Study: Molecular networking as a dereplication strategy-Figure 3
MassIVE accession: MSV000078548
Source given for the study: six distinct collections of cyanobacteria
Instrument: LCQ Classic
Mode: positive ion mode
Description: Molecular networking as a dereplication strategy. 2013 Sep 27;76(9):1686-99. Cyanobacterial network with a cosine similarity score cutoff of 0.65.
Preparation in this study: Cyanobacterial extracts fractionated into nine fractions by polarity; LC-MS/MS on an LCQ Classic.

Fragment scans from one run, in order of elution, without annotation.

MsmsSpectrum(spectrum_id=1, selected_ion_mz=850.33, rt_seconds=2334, productMz=np.array([512.90,581.15,583.21,595.20,597.58,606.39,695.23,696.19,697.15,735.12,848.61,850.27]), ab=np.array([5.6,23.9,10.2,15.6,4.5,5.6,24.3,87.1,14.3,4.3,16.6,100.0]))

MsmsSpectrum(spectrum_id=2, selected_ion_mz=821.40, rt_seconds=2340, productMz=np.array([509.02,592.67,593.31,597.30,620.28,653.99,668.23,719.01,733.22,784.97,793.44,804.21,821.31]), ab=np.array([10.2,4.5,7.4,1.1,6.1,1.5,15.7,1.8,10.1,3.7,4.3,3.6,100.0]))

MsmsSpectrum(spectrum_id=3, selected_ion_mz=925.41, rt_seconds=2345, productMz=np.array([627.95,629.07,640.11,644.77,646.02,647.19,657.59,658.42,671.14,672.08,829.42,839.45,879.17,906.05,925.35]), ab=np.array([1.8,2.6,0.6,1.3,0.5,0.7,0.7,0.8,8.8,3.7,1.3,0.9,0.9,1.6,100.0]))

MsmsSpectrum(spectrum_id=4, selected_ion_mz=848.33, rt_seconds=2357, productMz=np.array([578.78,579.61,597.26,694.21,695.18,733.28,734.03,831.36,848.22]), ab=np.array([2.4,2.1,5.8,100.0,45.6,4.4,2.5,4.7,69.9]))

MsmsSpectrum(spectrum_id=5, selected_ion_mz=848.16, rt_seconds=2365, productMz=np.array([579.09,597.24,694.20,695.18,848.29]), ab=np.array([7.1,6.5,100.0,20.8,58.9]))

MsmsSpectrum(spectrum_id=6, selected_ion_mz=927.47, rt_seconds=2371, productMz=np.array([648.04,657.84,659.25,660.30,671.39,672.11,673.53,766.49,879.94,882.79,898.26,925.85,927.47]), ab=np.array([1.1,1.1,2.0,0.7,2.0,0.9,0.9,0.8,0.8,0.5,0.5,1.2,100.0]))

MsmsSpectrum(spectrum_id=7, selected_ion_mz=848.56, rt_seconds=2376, productMz=np.array([465.79,467.08,580.29,597.12,597.94,605.03,606.86,622.17,639.96,694.20,695.21,708.14,830.27,848.27]), ab=np.array([1.8,1.3,1.3,3.1,2.4,1.1,1.0,1.2,0.8,39.7,28.2,1.6,1.9,100.0]))

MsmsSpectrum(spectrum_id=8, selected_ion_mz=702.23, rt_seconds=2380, productMz=np.array([508.32,526.13,684.34,702.06]), ab=np.array([8.3,100.0,16.4,2.5]))

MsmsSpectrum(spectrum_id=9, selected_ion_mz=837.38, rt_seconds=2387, productMz=np.array([581.22,582.22,583.16,584.34,837.37]), ab=np.array([3.8,0.9,3.7,0.8,100.0]))

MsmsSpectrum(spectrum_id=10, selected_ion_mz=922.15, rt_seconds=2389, productMz=np.array([643.24,655.24,746.30,778.56,785.21,786.22,796.18,803.17,805.12,805.92,835.02,836.24,837.27,853.33,854.28,863.57,904.30,922.33]), ab=np.array([2.1,3.5,2.2,2.2,2.1,3.5,2.3,2.9,3.8,3.3,5.7,21.2,100.0,10.1,12.8,4.6,3.2,4.2]))

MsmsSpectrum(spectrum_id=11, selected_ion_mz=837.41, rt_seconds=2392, productMz=np.array([581.14,582.21,583.22,584.17,622.40,776.37,837.34]), ab=np.array([2.9,1.0,3.7,0.6,0.5,0.5,100.0]))

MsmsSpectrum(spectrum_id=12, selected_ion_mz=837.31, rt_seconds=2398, productMz=np.array([581.24,582.29,583.23,584.18,837.33]), ab=np.array([4.2,1.5,4.4,1.1,100.0]))

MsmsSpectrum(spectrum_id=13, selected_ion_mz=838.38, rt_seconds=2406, productMz=np.array([582.36,583.12,584.47,838.32]), ab=np.array([3.4,2.6,1.5,100.0]))

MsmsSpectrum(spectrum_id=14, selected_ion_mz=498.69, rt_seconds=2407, productMz=np.array([226.67,335.03,361.94,362.56,377.67,430.54]), ab=np.array([21.4,3.2,9.0,100.0,3.3,94.4]))

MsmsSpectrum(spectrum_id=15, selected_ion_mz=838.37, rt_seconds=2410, productMz=np.array([581.06,582.05,583.35,584.42,702.65,819.19,838.34]), ab=np.array([2.6,1.5,1.6,1.5,2.3,1.3,100.0]))

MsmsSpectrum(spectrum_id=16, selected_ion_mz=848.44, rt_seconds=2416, productMz=np.array([355.12,367.60,578.69,596.99,610.73,694.19,695.19,733.14,746.50,751.17,819.11,848.29]), ab=np.array([2.8,2.0,5.1,6.3,2.8,100.0,42.8,2.4,2.6,2.6,2.1,86.6]))

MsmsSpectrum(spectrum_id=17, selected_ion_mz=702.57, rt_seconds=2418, productMz=np.array([362.73,430.47,498.48,508.41,526.16,566.55,593.19,634.22,663.81,673.23,684.52,702.44]), ab=np.array([5.5,44.2,8.7,7.8,100.0,32.5,9.2,4.2,17.4,5.7,23.2,4.7]))

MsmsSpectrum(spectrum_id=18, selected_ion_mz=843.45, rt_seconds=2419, productMz=np.array([483.99,547.94,559.49,636.33,673.40,707.29,728.09,729.17,755.31,756.22,757.38,778.97,783.21,784.22,824.94,843.40]), ab=np.array([4.6,5.3,6.1,11.2,2.3,11.1,7.4,55.0,100.0,87.3,3.1,6.7,13.0,47.4,8.4,17.3]))

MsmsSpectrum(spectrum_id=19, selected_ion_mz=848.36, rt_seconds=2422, productMz=np.array([490.01,575.71,578.86,592.89,593.99,597.08,611.04,632.85,694.20,695.20,752.30,784.97,848.31]), ab=np.array([2.2,8.5,8.8,3.8,3.4,7.0,3.4,2.6,100.0,49.9,5.9,2.5,85.0]))

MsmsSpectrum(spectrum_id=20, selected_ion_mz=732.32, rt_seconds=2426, productMz=np.array([364.77,379.11,421.63,507.82,527.26,538.28,556.16,588.41,606.96,696.26,714.50,732.64]), ab=np.array([6.3,2.8,6.5,2.9,6.5,2.1,100.0,4.6,17.8,6.6,3.3,14.8]))

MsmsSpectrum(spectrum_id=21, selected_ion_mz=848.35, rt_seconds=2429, productMz=np.array([351.78,393.95,402.64,490.01,576.42,579.14,590.66,592.88,593.90,596.84,597.75,610.34,611.12,650.55,694.13,695.10,733.34,819.73,829.99,831.06,846.01,848.23]), ab=np.array([3.5,2.1,3.3,4.4,3.3,3.9,2.1,11.4,3.6,8.3,2.2,2.5,6.6,4.8,100.0,57.2,3.8,2.1,7.7,3.9,2.4,88.9]))

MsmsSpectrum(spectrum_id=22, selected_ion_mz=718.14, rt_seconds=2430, productMz=np.array([541.78,593.02,644.18,649.32,673.15,682.25,699.85]), ab=np.array([100.0,12.0,13.2,12.4,3.8,30.4,10.0]))

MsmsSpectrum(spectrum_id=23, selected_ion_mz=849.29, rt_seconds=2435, productMz=np.array([311.13,312.92,351.80,397.51,438.94,453.51,462.42,484.09,513.42,560.25,579.09,592.90,594.99,596.76,610.98,612.76,614.28,621.27,631.88,632.79,634.57,635.50,653.19,653.91,675.24,676.61,678.14,691.04,692.93,694.10,695.18,696.21,712.52,802.83,831.14,849.37]), ab=np.array([5.4,5.3,4.2,6.9,4.2,5.7,4.6,3.9,3.9,6.4,5.0,50.7,12.2,6.5,49.1,17.1,4.6,6.0,5.9,3.8,7.9,53.4,14.2,5.4,3.8,7.0,4.1,3.5,6.1,66.0,84.8,18.0,4.6,5.9,4.2,100.0]))

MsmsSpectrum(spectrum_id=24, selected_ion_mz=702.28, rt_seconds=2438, productMz=np.array([498.44,508.37,526.13,559.29,566.63,665.73,668.21,684.22]), ab=np.array([3.5,14.2,100.0,2.1,5.2,4.8,2.9,18.8]))

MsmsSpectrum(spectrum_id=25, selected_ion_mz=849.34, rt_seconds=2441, productMz=np.array([312.92,397.92,415.54,551.09,551.98,560.49,574.97,579.19,591.76,592.86,593.97,594.94,596.80,598.06,602.75,609.26,610.95,613.01,621.18,622.00,634.82,635.61,636.74,650.41,652.24,653.42,674.32,675.61,692.90,693.60,694.22,695.16,696.26,753.66,830.72,849.21]), ab=np.array([7.2,10.9,6.7,4.7,5.6,10.4,7.2,5.4,6.1,27.1,12.8,8.4,3.8,8.3,5.5,7.3,40.0,6.2,4.0,5.4,8.3,26.8,4.9,5.1,5.8,17.8,6.0,12.8,16.6,8.7,84.3,69.4,28.6,3.4,3.7,100.0]))

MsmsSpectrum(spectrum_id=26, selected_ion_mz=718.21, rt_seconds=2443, productMz=np.array([292.39,322.52,434.01,523.11,524.10,541.40,542.15,570.51,580.33,622.23,650.56,680.02,700.30]), ab=np.array([5.1,3.4,4.4,4.3,3.2,11.5,100.0,2.2,3.3,2.9,6.3,3.4,38.4]))

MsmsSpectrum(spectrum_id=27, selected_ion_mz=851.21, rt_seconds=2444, productMz=np.array([454.47,552.80,561.71,572.63,592.99,594.09,595.05,599.80,611.02,611.89,613.05,620.92,635.50,636.38,637.26,661.56,662.63,664.73,676.08,677.07,691.70,692.47,694.40,695.42,696.24,697.14,714.48,719.05,752.31,768.04,803.88,815.60,833.29,834.30,845.24,851.36]), ab=np.array([16.4,10.9,11.7,9.8,43.7,77.4,86.6,8.7,17.8,53.7,100.0,9.8,31.4,39.6,24.5,9.1,15.0,12.2,10.9,16.7,12.3,26.2,85.7,49.8,73.9,41.8,22.5,14.7,10.9,21.8,21.2,9.1,21.8,14.5,18.4,89.7]))

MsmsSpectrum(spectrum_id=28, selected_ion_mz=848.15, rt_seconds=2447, productMz=np.array([398.32,559.34,578.88,590.89,593.06,597.15,601.23,609.03,628.96,632.35,638.20,650.21,652.02,674.38,691.53,694.13,695.14,708.14,732.47,733.15,751.50,829.14,830.39,848.30]), ab=np.array([2.0,3.0,5.8,12.3,3.9,4.6,3.4,4.1,7.9,2.0,2.2,2.9,2.4,2.7,5.6,100.0,33.0,2.4,7.7,5.8,3.7,2.1,5.1,51.0]))

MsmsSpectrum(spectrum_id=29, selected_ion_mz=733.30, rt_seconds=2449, productMz=np.array([366.00,538.91,556.21,557.11,579.54,596.53,606.90,608.20,647.53,657.62,689.13,714.92,715.94]), ab=np.array([24.3,6.0,4.2,100.0,10.0,3.0,31.4,57.2,3.4,12.7,17.5,21.6,6.7]))

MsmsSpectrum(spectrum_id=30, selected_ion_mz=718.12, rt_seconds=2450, productMz=np.array([491.01,524.08,541.54,542.33,610.22,679.99,688.34,710.54,718.15]), ab=np.array([7.8,3.3,42.7,100.0,16.4,4.0,8.1,4.6,4.6]))

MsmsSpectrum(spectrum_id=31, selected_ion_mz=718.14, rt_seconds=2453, productMz=np.array([432.16,499.83,523.38,540.00,541.25,542.01,570.50,586.91,674.23,680.11,700.40]), ab=np.array([16.8,9.8,10.8,9.9,18.3,100.0,16.0,10.2,4.3,9.8,22.4]))

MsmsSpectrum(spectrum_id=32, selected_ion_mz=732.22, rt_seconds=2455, productMz=np.array([364.83,383.01,489.63,507.99,527.49,555.55,556.19,607.07,607.94,680.78,685.32,686.28,714.16,732.44]), ab=np.array([5.4,2.1,7.7,3.3,6.7,7.4,100.0,15.0,3.0,2.1,5.8,3.9,10.8,11.5]))

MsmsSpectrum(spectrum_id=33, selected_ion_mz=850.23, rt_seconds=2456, productMz=np.array([313.32,339.04,453.51,455.56,475.51,547.01,561.65,580.35,592.86,610.99,611.91,612.78,620.28,621.53,622.97,624.54,625.16,633.64,635.47,636.14,648.82,651.88,653.16,676.26,681.08,688.24,691.39,693.29,694.49,695.40,696.30,706.27,746.93,828.45,831.52,850.31]), ab=np.array([10.4,8.7,12.3,11.6,8.0,10.3,10.3,11.6,100.0,35.1,23.2,30.4,9.1,8.4,10.1,9.0,9.4,8.9,66.8,19.4,8.9,14.2,15.4,12.1,40.2,6.9,12.7,25.3,56.5,22.4,27.0,8.3,7.3,9.7,11.4,74.8]))

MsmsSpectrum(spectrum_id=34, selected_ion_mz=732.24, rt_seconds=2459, productMz=np.array([351.09,418.77,471.75,490.38,538.34,556.11,603.40,606.66,607.46,622.12,636.15,642.01,714.58,732.44]), ab=np.array([2.5,2.1,2.5,2.9,3.1,100.0,2.9,7.9,15.3,3.6,2.6,4.9,9.3,10.2]))

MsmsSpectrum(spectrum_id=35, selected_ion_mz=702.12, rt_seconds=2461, productMz=np.array([389.90,505.35,507.65,508.46,526.12,684.01]), ab=np.array([2.6,9.8,3.5,10.4,100.0,21.2]))

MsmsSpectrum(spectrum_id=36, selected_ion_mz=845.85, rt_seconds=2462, productMz=np.array([319.89,389.08,390.15,394.68,449.22,522.97,557.53,576.25,588.78,589.42,606.88,609.12,613.62,619.14,631.53,648.95,651.48,652.23,657.15,708.97,730.06,731.11,778.58,797.13,809.84,827.25,844.12,846.08]), ab=np.array([9.3,12.2,5.0,7.8,15.9,8.3,7.6,36.5,2.4,10.7,14.7,24.7,7.4,18.6,23.9,2.1,8.0,10.5,8.4,14.7,20.4,100.0,11.8,4.9,8.9,57.6,9.7,38.2]))

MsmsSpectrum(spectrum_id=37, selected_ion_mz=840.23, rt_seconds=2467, productMz=np.array([281.82,359.03,396.97,443.84,481.39,482.01,495.14,512.78,570.97,582.60,597.99,612.97,725.28,732.39,755.39,803.88,822.05]), ab=np.array([13.4,4.1,55.0,36.6,10.6,95.9,2.9,6.1,100.0,23.4,15.5,10.4,10.8,4.3,4.5,3.1,89.7]))

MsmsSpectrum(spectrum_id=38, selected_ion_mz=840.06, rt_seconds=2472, productMz=np.array([269.62,330.61,356.60,358.82,396.79,400.19,443.89,482.04,510.13,513.16,570.85,598.07,609.86,614.16,626.22,627.79,669.23,703.43,724.80,793.30,794.09,821.30,822.28]), ab=np.array([7.3,2.6,6.2,3.3,11.5,5.5,30.9,34.4,6.1,3.7,100.0,2.9,3.3,4.9,3.7,3.1,3.3,5.0,10.1,2.5,4.1,16.1,38.1]))

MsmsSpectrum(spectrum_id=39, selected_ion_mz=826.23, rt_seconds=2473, productMz=np.array([270.01,330.84,356.91,358.92,443.75,467.75,510.73,541.24,556.89,579.23,600.14,612.89,616.89,624.39,628.08,690.39,700.88,710.82,724.45,768.41,779.07,807.75]), ab=np.array([6.9,26.0,10.5,27.0,35.9,17.9,16.3,7.1,100.0,6.5,25.0,9.9,4.8,3.4,12.7,5.2,7.5,6.5,20.0,2.9,6.3,8.1]))

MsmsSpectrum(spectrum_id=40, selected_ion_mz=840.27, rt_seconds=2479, productMz=np.array([269.87,330.89,358.98,397.11,411.37,443.76,454.22,464.15,481.97,505.25,557.18,567.95,571.02,573.29,597.16,607.22,612.05,628.06,652.09,703.26,706.65,709.05,719.19,725.25,727.07,732.09,755.06,786.97,812.76,822.17]), ab=np.array([5.1,10.6,14.3,41.9,3.2,28.2,2.3,9.1,20.7,7.7,5.7,6.1,100.0,3.4,2.9,7.3,3.1,10.8,9.5,8.0,4.3,8.0,2.3,33.4,7.1,7.3,2.3,10.7,6.6,50.5]))
